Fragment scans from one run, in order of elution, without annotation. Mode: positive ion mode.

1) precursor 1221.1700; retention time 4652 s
892.044: 5
917.967: 9
918.957: 55
919.998: 100

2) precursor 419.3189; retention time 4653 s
127.143: 72
141.139: 17
148.985: 25
261.135: 31
275.081: 100
293.241: 31
363.077: 14
377.322: 20
401.372: 62
402.405: 18

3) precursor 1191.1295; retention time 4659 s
423.405: 9
451.525: 9
479.582: 5
749.702: 10
777.831: 11
805.755: 10
833.856: 9
861.883: 5
889.882: 100
918.001: 35

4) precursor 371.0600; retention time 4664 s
116.969: 12
195.038: 100
268.952: 8
310.999: 10
329.010: 13
353.047: 5
371.057: 8

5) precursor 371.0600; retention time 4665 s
128.965: 14
147.076: 10
194.954: 23
241.161: 12
259.194: 52
295.052: 11
310.961: 9
329.007: 100
353.124: 23
355.089: 30

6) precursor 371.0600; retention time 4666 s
129.018: 13
147.006: 13
195.019: 19
241.190: 16
259.139: 48
295.068: 9
310.996: 9
329.002: 100
353.014: 22
355.104: 33

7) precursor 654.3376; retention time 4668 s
598.547: 7
636.528: 12
637.357: 100

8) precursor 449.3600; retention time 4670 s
99.135: 31
141.050: 100
142.096: 68
143.092: 18
289.131: 43
290.175: 77
291.158: 73
309.248: 35
431.314: 45
432.360: 18

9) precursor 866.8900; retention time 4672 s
396.443: 28
424.158: 40
425.485: 48
453.484: 25
479.505: 39
480.492: 100
481.546: 51
508.693: 43
536.481: 24
849.918: 28

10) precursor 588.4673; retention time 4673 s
128.116: 15
142.138: 82
462.358: 28
495.231: 14
531.523: 13
553.445: 16
554.723: 13
568.255: 17
570.436: 100
571.589: 72

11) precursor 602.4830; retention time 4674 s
156.134: 20
318.203: 17
408.193: 16
435.150: 12
476.533: 15
555.456: 14
566.641: 19
568.782: 16
584.552: 100
585.501: 60

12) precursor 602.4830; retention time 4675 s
156.149: 24
412.024: 12
476.504: 15
542.571: 13
546.500: 14
555.488: 19
558.140: 19
568.349: 15
584.488: 100
585.476: 61

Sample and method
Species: Mus musculus
Instrument: LTQ Orbitrap Velos
Preparation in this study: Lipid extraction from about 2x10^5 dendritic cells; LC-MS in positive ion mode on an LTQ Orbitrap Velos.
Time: 12 h
Material: dendritic cells
Method: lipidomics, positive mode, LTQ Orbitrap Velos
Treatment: mock inoculum
Project: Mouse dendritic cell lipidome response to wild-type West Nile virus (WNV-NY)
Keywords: omics, proteomics, West Nile virus
